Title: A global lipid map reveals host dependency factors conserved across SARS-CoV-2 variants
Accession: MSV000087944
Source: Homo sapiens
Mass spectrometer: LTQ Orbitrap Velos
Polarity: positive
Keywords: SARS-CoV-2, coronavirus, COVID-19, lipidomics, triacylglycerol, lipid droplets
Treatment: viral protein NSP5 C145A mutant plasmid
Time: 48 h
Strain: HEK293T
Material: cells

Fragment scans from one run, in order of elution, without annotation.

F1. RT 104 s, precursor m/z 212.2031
• {86.1192, 100}
• {136.1347, 39}
• {171.1124, 4}
• {177.1281, 6}
• {180.1960, 11}
• {195.2276, 70}

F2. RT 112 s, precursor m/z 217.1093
• {128.9868, 11}
• {143.0643, 14}
• {155.1420, 100}
• {173.1479, 91}
• {199.2174, 51}

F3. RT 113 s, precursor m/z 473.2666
• {192.9388, 25}
• {197.1891, 24}
• {269.1723, 47}
• {285.1150, 22}
• {308.0428, 18}
• {319.1642, 22}
• {327.2975, 33}
• {386.9820, 21}
• {387.9838, 18}
• {391.0834, 86}
• {412.9696, 100}
• {415.2762, 44}
• {428.0331, 16}
• {457.5015, 22}

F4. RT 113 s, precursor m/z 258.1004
• {92.8948, 2}
• {92.9000, 2}
• {95.0059, 1}
• {99.9926, 2}
• {117.0779, 2}
• {214.0162, 2}
• {224.9988, 2}
• {225.2722, 2}
• {233.9837, 2}
• {239.7751, 2}
• {246.2263, 2}
• {258.0973, 100}

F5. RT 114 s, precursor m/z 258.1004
• {62.3920, 11}
• {125.0962, 4}
• {156.2406, 100}
• {198.1430, 9}
• {241.2902, 64}

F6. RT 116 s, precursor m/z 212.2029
• {136.1671, 100}
• {141.0760, 13}
• {148.1656, 12}
• {152.1678, 27}
• {180.1325, 13}
• {194.2232, 68}
• {195.1724, 17}

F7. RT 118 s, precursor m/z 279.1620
• {141.0831, 2}
• {149.0855, 10}
• {163.0061, 9}
• {167.1373, 10}
• {191.2231, 9}
• {204.1184, 2}
• {205.1552, 100}
• {221.0156, 5}
• {223.2321, 6}

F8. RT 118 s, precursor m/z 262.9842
• {105.0436, 56}
• {132.1119, 21}
• {149.1212, 4}
• {167.2098, 6}
• {181.0358, 8}
• {221.1021, 17}
• {245.2134, 100}

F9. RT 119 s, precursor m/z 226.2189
• {86.1110, 56}
• {136.1249, 12}
• {142.1169, 9}
• {145.1428, 16}
• {166.2132, 100}
• {209.1914, 27}

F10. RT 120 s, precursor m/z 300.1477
• {75.0851, 8}
• {146.9862, 7}
• {199.1777, 9}
• {201.1804, 2}
• {227.2899, 52}
• {229.2464, 9}
• {259.0296, 7}
• {269.2835, 11}
• {280.3369, 8}
• {282.0172, 28}
• {283.3467, 100}

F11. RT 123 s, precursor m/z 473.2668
• {237.0519, 43}
• {255.2368, 19}
• {342.3732, 20}
• {353.3283, 31}
• {357.4259, 10}
• {379.2533, 17}
• {388.0254, 80}
• {389.2479, 17}
• {391.1190, 84}
• {413.0142, 23}
• {414.8150, 100}
• {444.0500, 42}
• {455.4316, 23}
• {462.1016, 79}

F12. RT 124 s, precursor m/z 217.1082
• {124.1262, 6}
• {129.0498, 6}
• {133.0895, 4}
• {147.1862, 12}
• {151.1821, 11}
• {155.1550, 97}
• {158.1150, 16}
• {161.8026, 6}
• {173.1313, 100}
• {175.0985, 3}
• {199.1184, 86}

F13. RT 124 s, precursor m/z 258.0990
• {155.8780, 2}
• {199.0541, 2}
• {200.0231, 2}
• {258.0971, 100}

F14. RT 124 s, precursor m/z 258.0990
• {106.9435, 7}
• {124.1500, 17}
• {142.1333, 100}
• {144.1075, 45}
• {157.1581, 33}
• {240.3029, 49}

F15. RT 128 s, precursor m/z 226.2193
• {108.9319, 37}
• {119.1601, 11}
• {150.1782, 100}
• {154.1664, 6}
• {155.1467, 30}
• {193.0463, 68}
• {208.1923, 80}
• {209.2481, 62}
• {210.1154, 32}

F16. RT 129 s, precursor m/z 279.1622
• {109.0527, 9}
• {133.1786, 4}
• {135.0587, 36}
• {149.0389, 50}
• {173.1456, 4}
• {179.1461, 5}
• {181.1321, 6}
• {197.0975, 18}
• {205.0190, 100}
• {221.0355, 4}
• {223.2253, 12}
• {235.2624, 17}
• {251.1803, 5}
• {262.2616, 17}

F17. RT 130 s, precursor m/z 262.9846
• {81.1164, 7}
• {105.0884, 35}
• {110.1008, 4}
• {128.9229, 5}
• {134.0000, 15}
• {165.1799, 14}
• {179.1373, 6}
• {181.0485, 25}
• {201.1120, 31}
• {245.1468, 100}
• {246.0671, 23}

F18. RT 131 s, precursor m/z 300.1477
• {99.1237, 27}
• {123.0334, 31}
• {139.1254, 16}
• {152.0754, 15}
• {155.0632, 100}
• {166.0780, 10}
• {172.1194, 17}
• {199.0050, 15}
• {205.0502, 11}
• {223.1912, 20}
• {241.2543, 7}
• {264.1204, 66}
• {283.3232, 75}
• {290.7155, 58}

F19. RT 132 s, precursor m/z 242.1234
• {82.1161, 10}
• {103.0934, 7}
• {129.1679, 10}
• {156.1708, 6}
• {185.2028, 8}
• {201.2188, 5}
• {207.1474, 18}
• {224.1492, 100}
• {225.2076, 65}

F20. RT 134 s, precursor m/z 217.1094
• {101.0756, 7}
• {111.0942, 37}
• {125.1050, 12}
• {135.0269, 10}
• {143.0123, 3}
• {155.0786, 67}
• {156.0211, 4}
• {172.1848, 3}
• {173.0165, 66}
• {199.1471, 100}
• {200.2115, 9}

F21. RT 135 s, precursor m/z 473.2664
• {131.0200, 15}
• {176.2103, 20}
• {272.9284, 19}
• {281.1408, 18}
• {340.7809, 18}
• {357.2516, 68}
• {367.1390, 17}
• {377.0962, 21}
• {411.4061, 24}
• {413.4019, 17}
• {414.9782, 88}
• {427.3941, 22}
• {455.1086, 100}
• {456.2958, 67}

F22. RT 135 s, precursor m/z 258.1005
• {128.0764, 42}
• {142.1270, 26}
• {155.1053, 47}
• {184.0316, 19}
• {198.0988, 19}
• {199.9162, 34}
• {212.1778, 25}
• {230.2386, 100}
• {241.1255, 20}

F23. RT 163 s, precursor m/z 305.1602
• {119.1062, 5}
• {124.1281, 4}
• {137.0065, 8}
• {138.0251, 6}
• {165.1526, 5}
• {169.1772, 4}
• {209.1335, 4}
• {211.0254, 5}
• {223.1146, 9}
• {247.1313, 6}
• {249.0909, 8}
• {273.1942, 7}
• {286.1608, 14}
• {287.2049, 100}

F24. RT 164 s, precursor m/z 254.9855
• {105.0429, 12}
• {150.1758, 2}
• {166.1566, 2}
• {172.9888, 44}
• {179.1849, 4}
• {181.1145, 2}
• {183.1445, 2}
• {185.2105, 4}
• {186.9590, 100}
• {198.2198, 4}
• {210.2076, 4}
• {213.1500, 3}
• {223.1943, 6}
• {238.1438, 15}

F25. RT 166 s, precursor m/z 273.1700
• {89.0684, 19}
• {147.1472, 13}
• {155.0841, 19}
• {159.1735, 36}
• {185.1698, 12}
• {191.1177, 10}
• {201.0907, 11}
• {209.1755, 13}
• {215.2044, 25}
• {217.2754, 12}
• {227.1956, 18}
• {229.2530, 10}
• {241.1606, 28}
• {255.1978, 100}

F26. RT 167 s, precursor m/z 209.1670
• {70.0704, 4}
• {100.0072, 53}
• {103.0932, 5}
• {108.1208, 22}
• {113.0615, 100}
• {124.0262, 13}
• {134.0481, 18}
• {135.0196, 14}
• {139.1328, 8}
• {163.0479, 4}
• {166.1902, 6}
• {173.0436, 12}
• {177.1772, 21}
• {181.1194, 5}

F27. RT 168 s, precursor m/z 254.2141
• {76.0727, 11}
• {128.9622, 23}
• {130.0940, 8}
• {140.1631, 28}
• {154.8324, 13}
• {169.1065, 76}
• {181.1625, 18}
• {187.0964, 83}
• {193.1876, 17}
• {210.2599, 46}
• {219.1591, 32}
• {222.2215, 61}
• {227.2010, 28}
• {237.2416, 100}

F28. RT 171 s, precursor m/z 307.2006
• {128.9659, 20}
• {135.1508, 15}
• {170.1811, 4}
• {175.1290, 7}
• {201.2276, 6}
• {204.0790, 7}
• {205.1796, 8}
• {213.1617, 21}
• {238.2453, 6}
• {243.3070, 20}
• {250.2999, 26}
• {271.0563, 5}
• {276.1944, 23}
• {289.2712, 100}

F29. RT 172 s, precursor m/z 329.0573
• {101.0217, 10}
• {117.0315, 14}
• {237.2536, 19}
• {243.0191, 12}
• {251.0485, 19}
• {252.9861, 47}
• {268.3090, 78}
• {283.3535, 16}
• {284.3316, 11}
• {287.3076, 34}
• {293.2289, 19}
• {300.2179, 12}
• {311.0488, 100}
• {312.3272, 10}

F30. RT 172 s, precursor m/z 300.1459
• {130.1228, 7}
• {136.0135, 4}
• {152.1668, 5}
• {190.2136, 3}
• {194.1100, 9}
• {216.2511, 8}
• {226.2614, 17}
• {229.1732, 6}
• {243.2502, 12}
• {268.3160, 50}
• {269.2923, 13}
• {281.3304, 24}
• {283.2216, 100}
• {283.8632, 14}

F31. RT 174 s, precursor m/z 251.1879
• {59.0107, 51}
• {99.1333, 10}
• {107.1057, 7}
• {117.1123, 100}
• {128.9161, 34}
• {135.1502, 20}
• {163.1361, 10}
• {175.1050, 60}
• {177.1252, 7}
• {193.1992, 12}
• {194.1866, 8}
• {206.1732, 14}
• {209.1544, 47}
• {233.2151, 85}

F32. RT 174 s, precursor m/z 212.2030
• {123.0477, 6}
• {136.0796, 39}
• {138.1662, 16}
• {140.1256, 21}
• {142.0923, 17}
• {148.1052, 4}
• {150.9848, 4}
• {152.1936, 100}
• {179.2177, 28}
• {194.2017, 53}
• {195.1988, 8}

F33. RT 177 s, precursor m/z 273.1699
• {76.0751, 5}
• {90.1108, 15}
• {102.1237, 5}
• {151.1344, 23}
• {156.1601, 6}
• {167.0833, 6}
• {185.2078, 8}
• {217.1636, 13}
• {228.1289, 6}
• {241.1506, 11}
• {242.2532, 18}
• {245.2166, 15}
• {255.2849, 100}
• {257.1864, 4}

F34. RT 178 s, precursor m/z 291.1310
• {100.0916, 8}
• {185.1473, 44}
• {191.2408, 14}
• {215.2567, 8}
• {237.1918, 12}
• {245.2581, 42}
• {246.1883, 32}
• {247.1842, 33}
• {248.2607, 14}
• {256.2022, 20}
• {259.2759, 20}
• {263.2084, 11}
• {272.1500, 14}
• {273.3297, 100}

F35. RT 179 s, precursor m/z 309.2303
• {115.0409, 8}
• {117.0964, 100}
• {135.1482, 2}
• {163.1706, 2}
• {172.1713, 2}
• {175.0781, 96}
• {193.2098, 20}
• {195.2100, 3}
• {233.1618, 42}
• {251.1819, 24}
• {252.2503, 2}
• {264.0625, 11}
• {277.2863, 2}
• {291.2036, 8}

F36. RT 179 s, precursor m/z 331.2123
• {98.9508, 1}
• {98.9847, 1}
• {104.9933, 1}
• {128.8564, 1}
• {161.1771, 1}
• {163.7986, 1}
• {187.0816, 1}
• {192.0085, 1}
• {193.8311, 1}
• {254.0931, 1}
• {272.8438, 1}
• {323.0301, 1}
• {323.9606, 1}
• {331.2101, 100}

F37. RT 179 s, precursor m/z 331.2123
• {91.1177, 6}
• {141.1712, 5}
• {163.1802, 9}
• {173.1534, 5}
• {214.9420, 7}
• {252.9800, 27}
• {254.8873, 7}
• {260.1310, 7}
• {262.9668, 7}
• {274.2961, 7}
• {295.3441, 29}
• {299.1967, 6}
• {303.2599, 10}
• {313.2076, 100}

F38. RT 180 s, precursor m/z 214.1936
• {85.0861, 4}
• {89.0941, 100}
• {115.1555, 24}
• {115.9596, 3}
• {142.0750, 2}
• {157.0826, 1}
• {196.2277, 25}
• {197.2122, 85}

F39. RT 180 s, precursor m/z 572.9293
• {177.1777, 3}
• {283.3481, 6}
• {316.9722, 27}
• {317.8311, 8}
• {318.9884, 100}
• {373.9323, 6}
• {423.2722, 3}
• {434.0648, 3}
• {483.4165, 3}
• {491.0289, 4}
• {514.3590, 6}
• {516.3074, 4}
• {555.3660, 15}
• {556.4932, 3}

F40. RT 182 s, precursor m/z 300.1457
• {149.0602, 1}
• {219.0434, 1}
• {254.2125, 11}
• {255.2154, 3}
• {266.2023, 1}
• {282.2409, 1}
• {300.1458, 100}

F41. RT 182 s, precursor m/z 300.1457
• {68.9958, 5}
• {203.1638, 4}
• {211.2116, 3}
• {225.1673, 11}
• {228.2271, 4}
• {236.2466, 4}
• {254.1856, 100}
• {255.3059, 6}
• {264.0746, 10}
• {265.2086, 6}
• {268.2263, 20}
• {281.2561, 26}
• {282.2077, 34}
• {283.1707, 69}

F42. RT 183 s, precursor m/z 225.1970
• {99.9434, 8}
• {140.0276, 4}
• {143.0649, 7}
• {144.0965, 6}
• {157.0898, 10}
• {169.1680, 8}
• {171.1898, 5}
• {179.1830, 28}
• {183.1801, 8}
• {193.1822, 24}
• {194.1520, 4}
• {197.2449, 6}
• {207.2115, 100}
• {208.1951, 9}

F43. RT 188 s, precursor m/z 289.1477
• {125.0211, 6}
• {127.1270, 3}
• {171.1662, 6}
• {176.0760, 3}
• {195.1619, 12}
• {207.0005, 6}
• {207.8739, 4}
• {221.0776, 2}
• {231.1282, 100}
• {232.1742, 8}
• {253.0579, 10}
• {257.3218, 39}
• {260.3146, 2}
• {271.2817, 64}

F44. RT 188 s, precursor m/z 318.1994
• {97.0109, 4}
• {114.8768, 4}
• {116.1511, 4}
• {117.0583, 4}
• {157.9386, 4}
• {239.2205, 7}
• {256.2278, 13}
• {257.2317, 100}
• {258.1758, 4}
• {283.0511, 4}

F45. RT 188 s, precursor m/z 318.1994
• {84.1093, 1}
• {88.0935, 30}
• {119.0675, 2}
• {120.1189, 2}
• {212.1336, 1}
• {212.7974, 2}
• {231.0700, 33}
• {235.1243, 2}
• {256.2084, 56}
• {257.2180, 100}
• {261.0515, 1}
• {272.3308, 3}
• {286.0481, 2}
• {300.2795, 11}

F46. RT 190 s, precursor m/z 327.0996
• {143.1103, 20}
• {233.2417, 29}
• {238.2115, 20}
• {243.2675, 14}
• {244.2711, 20}
• {245.0954, 100}
• {250.9926, 94}
• {253.3127, 20}
• {253.9549, 14}
• {283.3081, 18}
• {295.2419, 28}
• {308.2658, 35}
• {309.3088, 96}
• {310.2544, 14}

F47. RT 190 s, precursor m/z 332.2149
• {118.0323, 54}
• {129.9821, 41}
• {179.8756, 48}
• {203.7922, 44}
• {241.0285, 43}
• {250.1229, 100}
• {252.2117, 45}
• {323.9070, 51}

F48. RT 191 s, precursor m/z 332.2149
• {102.1364, 100}
• {181.0863, 14}
• {197.1584, 24}
• {231.1784, 40}
• {243.1150, 30}
• {250.1859, 21}
• {253.1416, 30}
• {257.0732, 26}
• {258.2795, 19}
• {261.2499, 20}
• {265.1696, 15}
• {271.1816, 30}
• {272.3021, 47}
• {315.1737, 80}

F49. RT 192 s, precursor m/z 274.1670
• {130.1522, 14}
• {150.0038, 11}
• {160.1459, 23}
• {172.2176, 86}
• {172.9355, 15}
• {183.1174, 33}
• {196.0947, 26}
• {212.2117, 52}
• {215.0201, 13}
• {233.0235, 13}
• {247.2280, 21}
• {255.1730, 29}
• {256.2239, 100}
• {257.1195, 26}

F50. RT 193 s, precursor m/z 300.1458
• {107.0010, 1}
• {116.0410, 1}
• {124.9147, 1}
• {129.9898, 1}
• {141.0637, 1}
• {151.9203, 1}
• {192.0648, 1}
• {224.9285, 1}
• {254.2126, 13}
• {255.2151, 4}
• {300.1457, 100}

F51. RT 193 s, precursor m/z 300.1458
• {149.1014, 21}
• {155.1493, 10}
• {171.1694, 16}
• {173.0551, 14}
• {237.2529, 17}
• {244.1758, 13}
• {255.2817, 76}
• {264.2030, 11}
• {265.1901, 11}
• {268.2708, 49}
• {273.0992, 10}
• {281.3221, 43}
• {282.2670, 30}
• {283.2969, 100}

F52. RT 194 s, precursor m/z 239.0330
• {102.8554, 58}
• {126.0222, 69}
• {194.1543, 72}
• {239.0309, 100}

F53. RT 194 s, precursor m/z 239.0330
• {72.0295, 75}
• {80.9474, 24}
• {88.0749, 97}
• {89.1042, 54}
• {121.0521, 11}
• {133.0934, 71}
• {139.1010, 22}
• {161.1794, 17}
• {163.0343, 11}
• {177.0750, 19}
• {193.1380, 55}
• {197.0963, 30}
• {211.1267, 43}
• {221.2231, 100}

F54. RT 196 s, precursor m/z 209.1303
• {108.0940, 12}
• {134.0778, 100}
• {177.1028, 56}
• {179.1234, 5}
• {191.2055, 7}

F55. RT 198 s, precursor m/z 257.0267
• {91.8958, 2}
• {98.9758, 3}
• {114.0956, 2}
• {142.1595, 3}
• {144.1637, 2}
• {155.0347, 2}
• {172.9562, 100}
• {214.9558, 2}
• {215.2220, 2}
• {230.0142, 78}
• {238.2173, 5}
• {239.2218, 2}
• {257.0251, 5}

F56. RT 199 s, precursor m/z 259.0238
• {113.9763, 3}
• {174.9531, 62}
• {198.1861, 11}
• {232.0113, 100}
• {259.0201, 6}

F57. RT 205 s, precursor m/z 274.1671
• {172.1566, 67}
• {189.1187, 5}
• {203.0760, 16}
• {214.2287, 31}
• {231.2910, 22}
• {239.2961, 28}
• {256.1819, 100}

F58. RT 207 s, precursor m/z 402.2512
• {221.1797, 15}
• {240.2549, 12}
• {269.2578, 11}
• {287.0445, 11}
• {300.1784, 12}
• {301.2935, 15}
• {322.3281, 17}
• {343.1568, 11}
• {344.3607, 100}
• {357.2440, 35}
• {370.3322, 13}
• {384.4059, 50}
• {385.2693, 42}
• {393.3468, 17}

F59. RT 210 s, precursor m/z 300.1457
• {105.0702, 1}
• {132.0421, 1}
• {133.0652, 6}
• {151.0764, 2}
• {180.9366, 1}
• {206.0679, 1}
• {225.0012, 1}
• {238.0285, 1}
• {254.2124, 13}
• {255.2155, 3}
• {298.3405, 1}
• {300.1455, 100}

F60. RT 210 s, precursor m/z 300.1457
• {129.1361, 5}
• {170.1112, 6}
• {209.1917, 9}
• {211.0190, 5}
• {242.1623, 8}
• {244.1523, 6}
• {254.2570, 100}
• {255.1990, 39}
• {264.2784, 4}
• {265.2891, 7}
• {268.2183, 37}
• {281.3207, 10}
• {282.2928, 65}
• {283.1027, 39}

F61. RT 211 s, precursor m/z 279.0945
• {129.1426, 5}
• {132.8971, 13}
• {149.0246, 21}
• {157.1934, 8}
• {159.1157, 8}
• {173.1769, 38}
• {177.1798, 21}
• {195.2215, 100}
• {201.1305, 10}
• {205.1630, 47}
• {221.1113, 7}
• {251.1790, 6}
• {261.2864, 75}
• {262.1133, 8}

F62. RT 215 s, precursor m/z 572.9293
• {195.1207, 3}
• {258.8015, 3}
• {313.2810, 4}
• {316.9788, 24}
• {318.9186, 100}
• {479.4108, 3}
• {491.0482, 11}
• {513.2275, 4}
• {515.2638, 3}
• {529.1230, 5}
• {531.7923, 5}
• {537.4639, 3}
• {554.4192, 13}
• {555.4546, 19}

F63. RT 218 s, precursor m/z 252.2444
• {83.0512, 14}
• {109.1306, 18}
• {125.1529, 62}
• {150.0821, 8}
• {170.1690, 24}
• {183.9926, 5}
• {188.1837, 2}
• {207.1964, 100}
• {209.0703, 16}
• {224.1919, 9}
• {234.2609, 19}
• {235.2189, 40}

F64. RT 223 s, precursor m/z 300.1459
• {99.9882, 1}
• {134.0749, 1}
• {151.8639, 1}
• {161.9726, 1}
• {181.0086, 1}
• {215.9731, 1}
• {254.2127, 6}
• {255.2159, 2}
• {263.9847, 1}
• {285.1099, 1}
• {300.1457, 100}

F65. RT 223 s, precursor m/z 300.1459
• {135.1584, 5}
• {157.1265, 12}
• {169.1958, 6}
• {175.1579, 8}
• {191.0095, 7}
• {212.2060, 7}
• {232.0486, 5}
• {254.2319, 100}
• {255.3044, 33}
• {256.3031, 7}
• {268.3250, 20}
• {281.2663, 100}
• {283.2513, 39}
• {284.1064, 6}

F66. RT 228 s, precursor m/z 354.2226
• {123.0549, 7}
• {153.9613, 9}
• {163.1797, 6}
• {175.1671, 11}
• {200.2455, 55}
• {238.0999, 8}
• {247.2487, 7}
• {272.2711, 100}
• {294.2643, 11}
• {296.2707, 6}
• {308.1823, 9}
• {319.3778, 46}
• {326.3814, 8}
• {336.4081, 68}

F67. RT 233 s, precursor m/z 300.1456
• {102.0165, 7}
• {107.9411, 6}
• {159.1641, 17}
• {185.1729, 7}
• {216.2516, 6}
• {226.2216, 7}
• {238.2844, 47}
• {244.1684, 28}
• {254.2497, 71}
• {255.1777, 10}
• {258.2227, 24}
• {281.2657, 28}
• {282.2592, 100}
• {283.2054, 35}

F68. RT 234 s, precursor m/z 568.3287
• {209.1171, 14}
• {383.0788, 12}
• {426.2006, 4}
• {486.6761, 19}
• {493.3355, 100}
• {496.8607, 8}
• {502.5406, 8}
• {508.4164, 15}
• {533.4954, 7}
• {537.4948, 7}
• {540.6847, 5}
• {550.7802, 19}
• {551.5105, 26}
• {559.3644, 11}

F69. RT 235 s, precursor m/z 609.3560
• {306.7319, 57}
• {309.1554, 43}
• {339.7924, 98}
• {353.0083, 47}
• {411.0578, 48}
• {443.4971, 48}
• {458.3879, 43}
• {471.3559, 57}
• {477.2374, 45}
• {487.5815, 72}
• {497.5723, 100}
• {525.9138, 56}
• {526.8923, 100}
• {548.5549, 42}

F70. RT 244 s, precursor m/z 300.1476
• {142.0272, 1}
• {143.1235, 1}
• {197.2510, 2}
• {225.2469, 1}
• {238.2228, 100}
• {239.2224, 46}
• {253.2352, 1}
• {264.3263, 3}
• {268.2851, 11}
• {269.2675, 5}
• {272.1131, 4}
• {281.3290, 35}
• {282.2567, 33}
• {283.2051, 5}

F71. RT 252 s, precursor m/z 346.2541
• {118.0660, 4}
• {130.1550, 2}
• {158.1396, 4}
• {185.2274, 3}
• {200.1645, 100}
• {213.1881, 8}
• {242.2198, 3}
• {264.3286, 12}
• {284.2890, 67}
• {285.2773, 66}
• {286.2993, 3}
• {287.3217, 4}
• {304.1323, 2}
• {328.3580, 46}

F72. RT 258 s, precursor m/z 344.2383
• {121.1214, 2}
• {198.2275, 2}
• {241.3042, 12}
• {262.2056, 11}
• {263.1974, 12}
• {264.2846, 3}
• {269.2772, 3}
• {282.2715, 100}
• {284.7909, 4}
• {302.1872, 2}
• {309.2690, 4}
• {325.2456, 12}
• {326.3373, 23}
• {327.2785, 24}

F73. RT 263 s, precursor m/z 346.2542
• {91.0385, 6}
• {118.0545, 19}
• {119.0846, 22}
• {200.1457, 80}
• {254.2582, 4}
• {264.2617, 84}
• {284.3130, 100}
• {285.2155, 38}
• {287.1642, 7}
• {288.1717, 7}
• {304.2824, 4}
• {327.3593, 57}
• {328.3839, 29}
• {329.2118, 5}

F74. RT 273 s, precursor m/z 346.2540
• {117.1196, 13}
• {118.1007, 37}
• {120.1606, 27}
• {147.1494, 13}
• {161.2067, 17}
• {200.1534, 82}
• {229.2435, 20}
• {241.2436, 39}
• {264.1170, 83}
• {285.2701, 43}
• {286.1165, 27}
• {288.1855, 23}
• {315.2500, 13}
• {328.2689, 100}

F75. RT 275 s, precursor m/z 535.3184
• {325.2983, 45}
• {397.4361, 100}
• {411.2502, 51}
• {433.1488, 45}
• {453.2701, 57}
• {459.2426, 84}
• {473.3212, 43}
• {475.3149, 87}
• {477.3312, 77}
• {491.1616, 61}
• {499.4602, 100}
• {513.3501, 53}
• {516.7281, 75}
• {517.4987, 42}

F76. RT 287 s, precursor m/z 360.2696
• {91.0975, 10}
• {116.1452, 7}
• {118.1516, 12}
• {200.1394, 100}
• {201.0781, 7}
• {218.2492, 10}
• {278.2777, 50}
• {282.8047, 12}
• {299.3172, 7}
• {300.2187, 9}
• {307.2199, 8}
• {319.2124, 18}
• {328.4077, 14}
• {342.3618, 23}

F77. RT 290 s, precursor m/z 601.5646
• {177.2270, 3}
• {257.2098, 3}
• {258.3034, 2}
• {301.2974, 29}
• {302.2501, 2}
• {401.9966, 2}
• {416.3402, 3}
• {449.0036, 2}
• {496.3298, 3}
• {519.3950, 5}
• {541.3616, 3}
• {582.9119, 2}
• {583.8405, 11}
• {584.5064, 100}

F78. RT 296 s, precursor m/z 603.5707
• {177.2051, 15}
• {241.2716, 14}
• {265.3300, 28}
• {288.7893, 15}
• {291.2326, 18}
• {301.2223, 65}
• {302.3282, 86}
• {303.3225, 100}
• {339.1767, 16}
• {465.5420, 52}
• {504.3846, 13}
• {521.1729, 40}
• {524.8200, 73}
• {586.3764, 88}

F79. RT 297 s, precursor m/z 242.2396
• {58.0060, 12}
• {69.0597, 11}
• {81.0854, 30}
• {81.9948, 17}
• {96.0676, 28}
• {109.0257, 21}
• {179.0604, 4}
• {185.2176, 52}
• {213.2092, 100}

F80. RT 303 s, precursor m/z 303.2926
• {240.2573, 20}
• {241.2849, 100}
• {242.2744, 33}

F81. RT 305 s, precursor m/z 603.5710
• {301.2827, 67}
• {302.2602, 100}
• {303.3038, 74}
• {305.1183, 8}
• {310.1547, 7}
• {350.0055, 7}
• {384.2500, 9}
• {419.7261, 6}
• {428.0160, 7}
• {432.8468, 6}
• {458.7083, 7}
• {484.2159, 14}
• {512.1922, 7}
• {539.6868, 8}

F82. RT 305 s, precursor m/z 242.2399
• {82.1003, 34}
• {84.0751, 59}
• {86.0385, 6}
• {95.1339, 100}

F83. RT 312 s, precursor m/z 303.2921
• {91.1166, 3}
• {120.9013, 3}
• {133.0988, 3}
• {133.9271, 3}
• {169.0233, 2}
• {206.8334, 3}
• {220.9728, 2}
• {240.2318, 14}
• {241.2365, 33}
• {242.2397, 100}
• {256.1221, 2}
• {259.1437, 3}
• {277.1040, 4}
• {303.2900, 44}

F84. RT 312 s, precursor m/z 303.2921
• {240.2643, 20}
• {241.2789, 100}
• {242.2679, 78}

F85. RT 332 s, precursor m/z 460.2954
• {216.1765, 3}
• {255.9384, 4}
• {331.0338, 6}
• {340.2079, 3}
• {363.3350, 9}
• {373.3742, 9}
• {378.1227, 3}
• {383.3157, 4}
• {399.2734, 8}
• {402.3001, 6}
• {403.4165, 3}
• {417.3286, 6}
• {443.3481, 100}
• {451.1043, 6}

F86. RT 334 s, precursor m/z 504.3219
• {165.1068, 16}
• {233.1552, 12}
• {270.0596, 9}
• {270.7501, 8}
• {403.2905, 19}
• {417.2608, 19}
• {424.2442, 13}
• {425.1615, 8}
• {451.7062, 13}
• {469.2495, 9}
• {486.2163, 17}
• {487.3928, 100}
• {493.0930, 9}
• {495.2460, 11}

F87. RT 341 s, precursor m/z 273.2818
• {240.3487, 9}
• {241.2773, 100}
• {242.2936, 25}
• {254.3640, 1}
• {255.3232, 29}
• {256.3287, 8}

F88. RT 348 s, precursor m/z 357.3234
• {115.0859, 3}
• {125.1078, 2}
• {133.0124, 2}
• {159.0853, 2}
• {240.2952, 6}
• {265.2204, 26}
• {272.3226, 3}
• {283.3052, 9}
• {299.3692, 100}
• {312.3665, 4}
• {321.1752, 2}
• {338.3448, 7}
• {339.2949, 28}
• {340.3379, 8}

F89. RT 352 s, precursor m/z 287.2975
• {240.2332, 5}
• {241.2364, 43}
• {242.2395, 23}
• {287.2973, 100}

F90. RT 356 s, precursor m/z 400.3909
• {102.1236, 41}
• {199.1275, 2}
• {200.1818, 2}
• {232.2140, 45}
• {233.2392, 82}
• {297.2409, 5}
• {299.2067, 14}
• {300.2693, 39}
• {313.3479, 100}
• {314.3381, 2}
• {340.2710, 2}
• {354.4103, 2}
• {382.2170, 6}
• {383.2472, 6}

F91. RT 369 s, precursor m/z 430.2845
• {117.1126, 4}
• {219.0057, 4}
• {302.2479, 4}
• {317.2683, 5}
• {341.1717, 5}
• {342.0731, 12}
• {350.3424, 100}
• {377.2576, 8}
• {378.8964, 4}
• {383.4570, 5}
• {386.2742, 8}
• {395.2637, 6}
• {412.4361, 36}
• {413.3586, 18}
